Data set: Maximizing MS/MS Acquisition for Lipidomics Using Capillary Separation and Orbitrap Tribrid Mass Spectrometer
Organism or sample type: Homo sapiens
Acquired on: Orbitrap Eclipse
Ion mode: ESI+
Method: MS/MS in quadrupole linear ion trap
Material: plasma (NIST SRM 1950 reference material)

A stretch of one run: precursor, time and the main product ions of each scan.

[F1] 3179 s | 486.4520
50-100%	59.967 / 88.098 / 102.078
15-50%	358.849
4-15%	81.009 / 132.954 / 184.145 / 201.975 / 252.021 / 260.019 / 283.209 / 285.190 / 285.976 / 358.155 / 374.880 / 380.395 / 403.157 / 412.399 / 430.890 / 449.866 / 450.264 / 468.394

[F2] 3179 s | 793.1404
50-100%	102.099
15-50%	183.908 / 549.901
4-15%	103.128 / 120.946 / 401.985 / 426.683 / 434.243 / 480.786 / 495.470 / 502.085 / 509.947 / 523.169 / 550.894 / 566.883 / 582.233 / 694.390 / 697.339 / 747.634 / 774.676 / 775.121 / 780.939

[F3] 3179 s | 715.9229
50-100%	384.866 / 426.837 / 468.885 / 510.885 / 578.911
15-50%	356.783 / 398.798 / 399.714 / 425.931 / 441.808 / 483.910 / 514.883 / 521.830 / 542.793 / 564.826 / 591.967 / 605.984
4-15%	442.844 / 468.065 / 496.963 / 549.919 / 563.845

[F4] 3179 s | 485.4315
50-100%	59.028
15-50%	202.074 / 357.147 / 358.036 / 373.854
4-15%	71.000 / 85.102 / 102.853 / 189.849 / 195.222 / 199.065 / 284.958 / 351.257 / 352.297 / 357.700 / 375.759 / 401.936 / 429.851 / 439.858 / 443.140 / 467.332 / 467.817

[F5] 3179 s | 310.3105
50-100%	58.918 / 101.020
15-50%	56.973 / 123.077
4-15%	59.975 / 72.942 / 81.113 / 82.970 / 84.975 / 88.019 / 96.935 / 107.122 / 109.093 / 121.155 / 135.108 / 149.075 / 163.083 / 181.032 / 233.141 / 265.099 / 274.945 / 293.267

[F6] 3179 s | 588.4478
50-100%	88.079
4-15%	59.957 / 80.932 / 95.064 / 143.101 / 153.038 / 231.214 / 299.231 / 300.181 / 320.962 / 328.362 / 398.730 / 425.276 / 438.045 / 444.843 / 476.541 / 482.072 / 506.683 / 527.747 / 531.279 / 553.561
0-4%	553.173

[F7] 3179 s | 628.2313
50-100%	223.044 / 225.049 / 239.070 / 240.067 / 241.082 / 243.130 / 300.923 / 315.364 / 341.114 / 355.032 / 356.829 / 373.163 / 527.921
15-50%	89.075 / 220.861 / 224.034 / 226.972 / 242.115 / 245.242 / 297.065 / 396.311 / 522.179

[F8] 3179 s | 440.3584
50-100%	102.105 / 340.213 / 440.355
15-50%	56.970 / 59.068 / 70.935 / 82.986 / 85.047 / 89.029 / 109.077 / 133.062 / 283.228 / 326.837 / 328.143 / 340.972 / 370.944 / 380.091 / 384.205 / 422.329
4-15%	125.041 / 242.078 / 423.242

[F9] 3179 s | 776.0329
50-100%	102.098 / 429.852 / 513.727 / 545.998 / 582.181
15-50%	88.059 / 386.669 / 400.722 / 402.413 / 423.712 / 428.785 / 471.890 / 496.709 / 498.900 / 516.683 / 517.604 / 529.648 / 539.818 / 544.910 / 549.707 / 567.932 / 719.028

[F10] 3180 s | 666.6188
50-100%	369.446
15-50%	135.126 / 147.062 / 161.020 / 371.363
4-15%	68.990 / 82.991 / 95.115 / 148.887 / 179.136 / 203.084 / 219.105 / 233.188 / 248.209 / 259.195 / 284.245 / 370.241 / 417.667 / 517.995 / 531.053 / 567.391 / 618.864

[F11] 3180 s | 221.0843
50-100%	148.993
15-50%	72.971 / 91.066
4-15%	74.976 / 92.059 / 93.073 / 177.004 / 208.916
0-4%	44.900 / 57.020 / 89.091 / 163.057

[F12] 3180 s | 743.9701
50-100%	539.865 / 621.880
15-50%	183.981 / 385.755 / 400.678 / 412.753 / 413.849 / 428.730 / 454.737 / 455.863 / 470.817 / 496.890 / 497.890 / 511.935 / 512.821 / 513.152 / 526.924 / 579.789
4-15%	469.670 / 484.690 / 620.818 / 702.912

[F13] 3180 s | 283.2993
50-100%	142.086
15-50%	88.107
4-15%	54.943

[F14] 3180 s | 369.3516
50-100%	101.085 / 111.059 / 129.082 / 285.081
15-50%	57.050 / 71.071 / 73.045 / 91.022 / 147.036 / 355.030 / 357.713
4-15%	54.987 / 149.016 / 151.054 / 167.020 / 169.011 / 268.929 / 299.155 / 301.094
0-4%	150.065 / 300.071

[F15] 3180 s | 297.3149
50-100%	227.028
15-50%	54.929 / 56.996 / 73.003 / 80.995 / 91.013 / 225.088 / 228.979
4-15%	68.990 / 70.929 / 74.937 / 83.024 / 85.009 / 93.098 / 97.125 / 110.998 / 121.056 / 132.914 / 199.189 / 226.031 / 279.050 / 283.057

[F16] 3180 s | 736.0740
50-100%	102.114
15-50%	74.010 / 551.921
4-15%	383.669 / 384.097 / 426.016 / 440.840 / 441.760 / 467.860 / 482.031 / 482.734 / 509.270 / 509.903 / 525.000 / 538.944 / 552.328 / 657.833
0-4%	386.742 / 468.177 / 471.097 / 560.837 / 658.268

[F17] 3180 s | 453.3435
50-100%	435.360
15-50%	209.174 / 336.071
4-15%	88.087 / 94.967 / 128.082 / 210.136 / 238.952 / 240.081 / 265.238 / 276.700 / 358.051 / 411.849 / 417.397 / 425.100 / 434.859
0-4%	146.049 / 213.018 / 303.115 / 331.348 / 379.107 / 397.357

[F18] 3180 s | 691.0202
50-100%	356.685 / 369.302 / 398.797 / 440.733 / 483.004 / 506.996 / 521.751 / 522.135 / 548.937 / 554.228 / 581.046
15-50%	102.129 / 357.738 / 422.697 / 427.781 / 455.718 / 468.980 / 497.930 / 548.557 / 549.495 / 553.800 / 585.171

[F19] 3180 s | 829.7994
50-100%	570.619
15-50%	184.032 / 523.553
4-15%	225.105 / 646.622
0-4%	109.094 / 248.147 / 299.011 / 357.273 / 524.466 / 770.498

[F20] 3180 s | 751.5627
50-100%	184.039
4-15%	88.073 / 361.104 / 361.431 / 392.256 / 611.686
0-4%	102.070 / 109.088 / 734.516

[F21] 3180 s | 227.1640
50-100%	54.926
15-50%	72.979 / 83.095

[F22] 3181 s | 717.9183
50-100%	512.932 / 516.829 / 523.878 / 544.956 / 566.001
15-50%	358.686 / 384.697 / 386.678 / 400.789 / 429.029 / 442.796 / 443.797 / 484.800 / 485.727 / 495.931 / 496.798 / 511.912 / 537.864 / 551.813 / 580.913 / 594.039 / 607.972

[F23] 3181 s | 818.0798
50-100%	184.072 / 552.955
15-50%	185.053 / 282.925 / 298.858 / 356.327 / 356.814 / 385.071 / 385.414 / 400.451 / 414.752 / 415.145 / 418.928 / 468.795 / 510.909 / 524.093 / 526.067 / 526.840 / 537.980 / 757.877
4-15%	358.825 / 384.716

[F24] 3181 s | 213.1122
50-100%	54.910 / 57.001 / 69.060
15-50%	67.050 / 71.059 / 81.058 / 83.009 / 95.043 / 97.088 / 98.989 / 109.009 / 111.009 / 121.068 / 126.089 / 139.124 / 141.043 / 157.026 / 194.967
4-15%	72.930 / 84.915 / 88.043 / 167.210

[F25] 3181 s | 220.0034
50-100%	95.020 / 141.976 / 177.975
15-50%	77.987 / 106.036 / 114.887 / 141.059 / 158.863 / 159.912
4-15%	55.083 / 77.028 / 96.977 / 105.071 / 133.092 / 136.042 / 145.847 / 173.852 / 176.020 / 177.125 / 192.179 / 204.182 / 205.093

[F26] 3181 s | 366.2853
50-100%	88.080 / 101.024
15-50%	58.975 / 142.103
4-15%	70.912 / 94.979 / 96.996 / 102.058 / 103.002 / 110.124 / 115.027 / 128.079 / 135.018 / 149.042 / 157.014 / 214.092 / 263.968 / 279.975 / 294.124 / 331.312 / 348.944 / 349.260

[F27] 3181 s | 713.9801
50-100%	382.889 / 424.662 / 466.859 / 508.922 / 576.943
15-50%	354.726 / 423.996 / 425.093 / 439.964 / 481.662 / 493.902 / 512.729 / 518.732 / 540.757 / 603.986 / 604.377 / 671.913
4-15%	439.535 / 509.446 / 519.751 / 562.931 / 648.215

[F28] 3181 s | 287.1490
50-100%	69.069 / 99.010 / 111.129
15-50%	54.951 / 81.096 / 121.089 / 124.943 / 133.078 / 147.150 / 160.974 / 223.219 / 228.905 / 245.088 / 268.814 / 269.265 / 271.030
4-15%	56.942 / 62.970 / 71.041 / 123.087 / 241.226 / 259.044

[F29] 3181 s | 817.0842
50-100%	184.026
15-50%	185.057
4-15%	86.104 / 133.124 / 398.779 / 467.865 / 483.936 / 524.829 / 526.177 / 527.268 / 536.789 / 550.921 / 552.126 / 583.205 / 606.041 / 672.179 / 736.469 / 799.333
0-4%	75.100 / 451.414 / 466.910 / 757.777

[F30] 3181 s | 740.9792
50-100%	184.065
15-50%	88.125 / 185.197 / 298.098 / 397.818 / 409.382 / 419.006 / 423.688 / 452.209 / 472.824 / 481.860 / 493.936 / 508.530 / 535.903 / 618.165 / 632.007 / 722.920
4-15%	202.136 / 495.339 / 509.362 / 536.396 / 680.891

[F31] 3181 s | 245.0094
50-100%	54.930 / 83.043 / 84.092 / 99.065 / 118.986 / 161.009 / 163.019
15-50%	56.022 / 56.939 / 80.978 / 87.061 / 95.089 / 97.056 / 125.144 / 133.047 / 142.967 / 145.049 / 149.153 / 182.875 / 189.090 / 217.099 / 227.050

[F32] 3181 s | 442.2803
50-100%	88.108 / 99.086
15-50%	58.944 / 100.042 / 102.142
4-15%	88.959 / 103.094 / 117.082 / 175.020 / 234.223 / 353.161 / 385.286
0-4%	56.902 / 162.954 / 251.216 / 264.797 / 272.037 / 294.167

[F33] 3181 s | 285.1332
50-100%	99.059 / 143.052 / 144.068 / 285.132
15-50%	54.956 / 56.940 / 71.034 / 85.085 / 88.121 / 89.084 / 109.002 / 142.043 / 268.920
4-15%	62.943 / 81.056 / 94.999 / 124.920 / 160.991 / 197.014 / 229.054 / 243.240 / 267.100

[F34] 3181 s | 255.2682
50-100%	57.036 / 68.972
15-50%	54.978 / 79.090 / 81.061 / 83.011 / 85.108 / 88.004 / 95.019 / 108.993 / 111.142 / 114.069 / 121.161 / 123.081 / 125.045 / 135.042 / 142.078 / 148.969 / 195.072 / 199.131 / 212.991 / 237.152

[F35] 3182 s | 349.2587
50-100%	102.108
15-50%	147.030 / 149.036
4-15%	56.948 / 99.060 / 163.163 / 228.967
0-4%	58.899 / 212.972

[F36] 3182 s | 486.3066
50-100%	59.970 / 88.043 / 102.115
4-15%	58.957 / 66.939 / 123.032 / 136.024 / 177.208 / 224.009 / 245.005 / 255.076 / 303.005 / 311.284 / 321.875 / 350.237 / 359.032 / 458.158
0-4%	83.933 / 306.767 / 336.342 / 363.295 / 372.114

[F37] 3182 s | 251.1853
50-100%	58.947 / 102.118
15-50%	57.026 / 60.050 / 88.022 / 101.059 / 196.100 / 224.035 / 234.053 / 235.166
4-15%	98.939 / 111.102 / 121.147 / 135.149 / 138.023 / 148.960 / 150.149 / 151.995 / 154.082 / 191.953 / 209.816 / 217.017

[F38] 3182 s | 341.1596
50-100%	72.963 / 91.047 / 92.072 / 99.080
15-50%	57.024 / 73.898 / 85.109 / 86.005 / 88.118 / 100.044 / 325.853 / 326.202
4-15%	55.001 / 72.097 / 92.987 / 94.922 / 123.011 / 242.020 / 246.864 / 254.040 / 258.093 / 324.086

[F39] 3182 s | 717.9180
50-100%	513.762 / 524.884
15-50%	88.090 / 184.065 / 357.872 / 386.856 / 400.807 / 427.858 / 428.736 / 429.733 / 442.779 / 470.902 / 484.936 / 485.729 / 497.010 / 499.676 / 528.775 / 540.090 / 545.895 / 582.001 / 608.834 / 702.032

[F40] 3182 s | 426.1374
50-100%	228.984 / 271.053 / 355.737
15-50%	100.999 / 349.086 / 383.761
4-15%	56.933 / 74.108 / 99.017 / 325.839 / 354.673 / 356.737 / 369.770 / 409.309
0-4%	193.026 / 397.760

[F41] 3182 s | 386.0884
50-100%	225.080 / 226.040 / 357.698
15-50%	72.995 / 148.968 / 221.112 / 222.077 / 239.068 / 239.982 / 296.027 / 300.022
4-15%	74.042 / 90.964 / 98.895 / 100.079 / 149.978 / 166.998 / 168.119 / 226.945 / 227.980 / 244.928 / 298.917

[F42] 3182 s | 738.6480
50-100%	184.029
15-50%	184.991
4-15%	102.099
0-4%	88.015 / 529.880 / 616.765

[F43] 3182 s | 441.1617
50-100%	98.957 / 99.989 / 353.205
15-50%	59.002 / 372.026 / 399.850
4-15%	56.955 / 59.891 / 71.020 / 74.050 / 96.960 / 117.104 / 173.065 / 285.080 / 295.332 / 352.103 / 354.948 / 356.835 / 357.250 / 361.145 / 399.374 / 425.215

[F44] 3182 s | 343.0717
50-100%	73.082 / 91.107 / 105.017 / 163.048 / 255.103
15-50%	74.983 / 93.070 / 95.078 / 99.027 / 101.047 / 102.119 / 211.073 / 257.007 / 283.014 / 300.975 / 325.147 / 326.963
4-15%	56.974 / 111.077 / 114.944 / 200.884 / 249.174

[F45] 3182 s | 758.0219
50-100%	184.070 / 299.105
15-50%	355.076 / 358.967 / 415.018 / 429.088 / 552.867
4-15%	149.024 / 166.955 / 225.001 / 281.038 / 340.930 / 344.867 / 356.657 / 384.968 / 400.800 / 426.741 / 468.831 / 503.105 / 510.908 / 525.808 / 526.930

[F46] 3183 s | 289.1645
50-100%	99.007
15-50%	97.107 / 121.035
4-15%	56.899 / 70.992 / 72.986 / 108.997 / 118.947 / 122.991 / 124.841 / 127.961 / 137.054 / 159.173 / 171.059 / 187.007 / 191.040 / 205.186 / 217.145 / 227.051 / 229.113 / 270.954 / 272.000

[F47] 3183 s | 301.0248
50-100%	113.018 / 254.887 / 255.310 / 283.113
15-50%	56.981 / 69.076 / 71.097 / 95.035 / 98.950 / 123.030 / 132.954 / 142.964 / 146.965 / 172.999 / 210.944 / 213.040 / 218.753 / 219.095 / 229.229 / 240.930 / 256.885 / 258.858

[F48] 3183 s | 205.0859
50-100%	119.022 / 124.150 / 132.865 / 150.004 / 178.019
15-50%	55.007 / 56.947 / 87.970 / 108.101 / 109.870 / 115.030 / 120.988 / 121.955 / 134.961 / 135.851 / 146.125 / 149.057 / 160.003 / 160.953 / 164.032 / 188.113 / 188.972

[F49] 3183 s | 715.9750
50-100%	512.911 / 523.958 / 607.928
15-50%	356.896 / 384.877 / 429.079 / 442.707 / 443.867 / 457.931 / 470.793 / 484.764 / 485.664 / 498.900 / 510.895 / 512.555 / 517.019 / 527.731 / 537.918 / 538.866 / 544.856 / 566.076 / 580.946

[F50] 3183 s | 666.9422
50-100%	369.380
4-15%	81.056 / 95.038 / 109.108 / 147.095 / 161.026 / 175.192 / 189.084 / 203.236 / 257.206 / 287.263 / 368.948 / 458.663 / 515.753 / 542.857 / 624.855
0-4%	120.973 / 215.212 / 416.797 / 431.768

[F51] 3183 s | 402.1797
50-100%	98.992 / 225.000 / 226.049 / 239.982 / 296.088
15-50%	91.001 / 99.976 / 148.989 / 167.042 / 171.111 / 221.010 / 222.063 / 227.068 / 238.982 / 239.289 / 295.103 / 299.980 / 314.085
4-15%	72.937 / 150.068 / 168.133 / 299.047

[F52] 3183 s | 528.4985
50-100%	102.052
15-50%	184.020
4-15%	104.111

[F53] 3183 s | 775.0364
50-100%	314.347 / 315.374 / 509.807 / 513.872 / 541.767 / 577.937 / 604.880
15-50%	183.982 / 225.106 / 355.829 / 399.691 / 424.721 / 425.729 / 426.071 / 440.881 / 467.999 / 482.971 / 551.874 / 564.123 / 605.205 / 714.672 / 715.132

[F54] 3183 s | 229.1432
50-100%	100.085
15-50%	54.961 / 68.967 / 114.017
4-15%	56.933 / 71.016 / 73.046 / 88.122 / 95.104 / 97.032 / 107.950 / 111.023 / 115.146 / 141.018 / 151.075 / 173.116 / 182.869
0-4%	43.031 / 69.984 / 142.164 / 145.026 / 169.058

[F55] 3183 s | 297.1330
50-100%	227.056
15-50%	54.942 / 72.898 / 81.091 / 90.993 / 225.114 / 282.971
4-15%	57.069 / 69.050 / 71.081 / 83.052 / 85.121 / 93.083 / 95.120 / 96.947 / 107.089 / 111.135 / 123.147 / 181.034 / 226.012 / 229.002 / 281.122

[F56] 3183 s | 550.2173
50-100%	384.733 / 426.829
15-50%	356.777 / 468.880 / 510.929
4-15%	221.007 / 222.021 / 223.054 / 239.073 / 240.117 / 241.049 / 242.121 / 372.152
0-4%	224.987 / 226.065 / 301.060 / 356.046

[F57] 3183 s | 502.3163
50-100%	74.005
15-50%	75.004 / 86.030 / 89.104 / 100.108 / 103.134 / 118.991 / 128.924 / 142.919 / 195.070 / 285.198 / 291.197 / 308.370 / 340.102 / 359.007 / 382.224 / 443.280 / 452.248 / 456.199 / 465.979 / 467.226 / 485.432

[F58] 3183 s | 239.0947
50-100%	222.001
15-50%	57.065 / 58.078 / 69.011 / 72.998 / 81.027 / 85.041 / 89.090 / 91.107 / 92.068 / 95.044 / 97.027 / 102.100 / 103.103 / 109.088 / 112.053 / 141.941 / 147.068 / 187.912 / 194.901 / 198.156 / 212.153

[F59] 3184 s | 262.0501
50-100%	99.083 / 177.822
15-50%	112.964 / 114.974 / 141.973 / 158.922 / 159.959 / 178.149 / 189.994 / 220.101
4-15%	87.113 / 125.137 / 128.899 / 140.960 / 144.928 / 174.079 / 188.168 / 200.066 / 214.069 / 214.816 / 217.863 / 245.126

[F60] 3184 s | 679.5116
50-100%	661.538
15-50%	209.051 / 210.180 / 511.284 / 556.032
4-15%	133.059 / 334.901 / 336.265 / 341.081 / 359.000 / 429.749 / 430.216 / 452.350 / 486.976 / 491.596 / 513.791 / 525.776 / 562.742 / 587.446 / 652.298 / 661.221 / 662.053
